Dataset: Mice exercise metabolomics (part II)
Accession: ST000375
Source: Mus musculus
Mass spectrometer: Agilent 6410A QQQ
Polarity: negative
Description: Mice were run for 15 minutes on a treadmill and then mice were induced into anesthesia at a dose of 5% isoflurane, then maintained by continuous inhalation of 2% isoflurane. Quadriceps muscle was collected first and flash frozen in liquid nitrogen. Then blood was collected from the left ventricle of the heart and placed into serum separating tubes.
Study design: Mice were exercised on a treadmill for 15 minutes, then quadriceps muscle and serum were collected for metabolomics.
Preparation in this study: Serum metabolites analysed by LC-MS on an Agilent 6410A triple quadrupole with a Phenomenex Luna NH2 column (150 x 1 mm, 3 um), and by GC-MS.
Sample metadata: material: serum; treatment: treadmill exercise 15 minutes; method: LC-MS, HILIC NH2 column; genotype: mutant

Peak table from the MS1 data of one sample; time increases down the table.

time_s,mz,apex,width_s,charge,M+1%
777,193.058,8.7e2,6,-,-
778,357.107,2.3e3,9,1,22
778,250.984,1.4e3,9,-,-
778,172.833,1.2e3,14,-,-
778,287.912,9.7e2,63,-,-
778,417.073,9.1e2,39,-,-
779,162.841,2.2e3,65,-,-
779,159.845,8.2e2,48,-,-
780,288.911,2.7e3,39,-,-
780,316.068,9.1e2,10,-,-
781,258.922,1.1e3,33,-,-
781,341.032,1.0e3,40,-,-
781,433.294,9.0e2,42,-,-
782,257.821,8.4e2,28,-,-
783,154.948,2.4e3,124,-,-
783,234.924,1.4e3,31,-,-
783,263.057,1.0e3,25,-,-
784,209.936,1.3e3,67,-,-
784,250.041,1.1e3,10,-,-
784,310.906,8.4e2,16,-,-
785,326.029,8.9e2,29,-,-
786,967.003,2.2e3,77,-,-
786,258.924,1.1e3,51,-,-
786,635.357,9.7e2,106,1,38
787,195.812,3.9e3,191,-,-
787,327.022,1.2e3,12,-,-
787,193.054,1.0e3,11,-,-
787,276.051,8.9e2,22,-,-
788,194.909,1.2e3,49,1,24
788,503.274,9.6e2,111,-,-
789,134.896,3.3e3,206,-,-
789,388.134,9.6e2,24,-,-
789,132.869,8.7e2,58,-,-
790,172.831,1.4e3,12,-,-
792,235.183,8.3e2,30,-,-
792,154.013,2.9e3,9,-,-
792,115.005,2.7e3,8,-,-
792,88.042,1.8e3,6,-,-
792,136.892,1.2e3,42,-,-
792,227.947,1.0e3,9,-,-
792,211.970,1.0e3,8,-,-
794,189.990,2.9e3,9,-,-
794,261.059,2.1e3,45,-,-
794,287.051,2.1e3,6,-,-
794,169.988,1.5e3,8,-,-
794,191.987,1.4e3,7,-,-
794,114.021,9.7e2,8,-,-
796,124.013,1.4e3,12,-,-
797,283.265,2.6e3,105,-,-
797,248.047,1.6e3,13,-,-
797,225.099,1.5e3,60,-,-
798,225.102,1.4e3,11,-,-
798,301.067,1.1e3,8,-,-
798,263.053,9.4e2,11,-,-
799,317.042,8.4e2,9,-,-
800,225.988,1.8e3,11,-,-
801,227.986,8.6e2,11,-,-
802,353.038,3.9e3,7,1,11
802,337.065,2.3e3,6,-,-
803,219.980,3.9e3,12,-,-
803,241.963,2.6e3,11,-,-
803,369.010,2.2e3,6,-,-
803,129.037,1.8e3,7,-,-
803,257.936,1.8e3,13,-,-
803,375.022,1.8e3,6,-,-
803,390.994,1.6e3,10,-,-
803,221.979,1.3e3,12,-,-
803,316.082,1.3e3,8,-,-
804,102.057,2.7e3,11,-,-
804,221.976,1.4e3,14,-,-
805,259.929,9.3e2,7,-,-
806,523.078,1.5e3,10,1,26
806,136.896,9.9e2,9,-,-
807,487.099,1.6e3,8,-,-
807,276.056,8.2e2,5,-,-
808,193.056,9.9e2,46,-,-
809,286.913,3.2e3,29,-,-
809,274.052,2.2e3,8,-,-
809,327.018,1.0e3,31,-,-
810,472.255,8.2e2,9,-,-
811,261.056,2.0e3,8,-,-
811,115.078,1.1e3,71,-,-
812,513.297,9.2e2,62,-,-
813,325.020,2.2e3,14,-,-
813,578.015,2.1e3,8,1,31
813,736.033,1.7e3,10,1,34
813,720.059,1.4e3,9,-,-
813,316.062,9.5e2,8,-,-
813,562.036,9.1e2,10,-,-
814,160.062,2.0e3,7,-,-
814,576.032,1.5e3,11,-,-
814,388.133,1.0e3,45,-,-
814,233.927,8.4e2,12,-,-
814,698.079,8.1e2,9,-,-
815,209.937,8.6e2,22,-,-
816,136.894,1.1e3,36,-,-
816,234.923,1.1e3,29,-,-
816,255.825,8.2e2,30,-,-
816,167.024,8.1e2,7,-,-
817,345.092,1.7e3,48,1,34
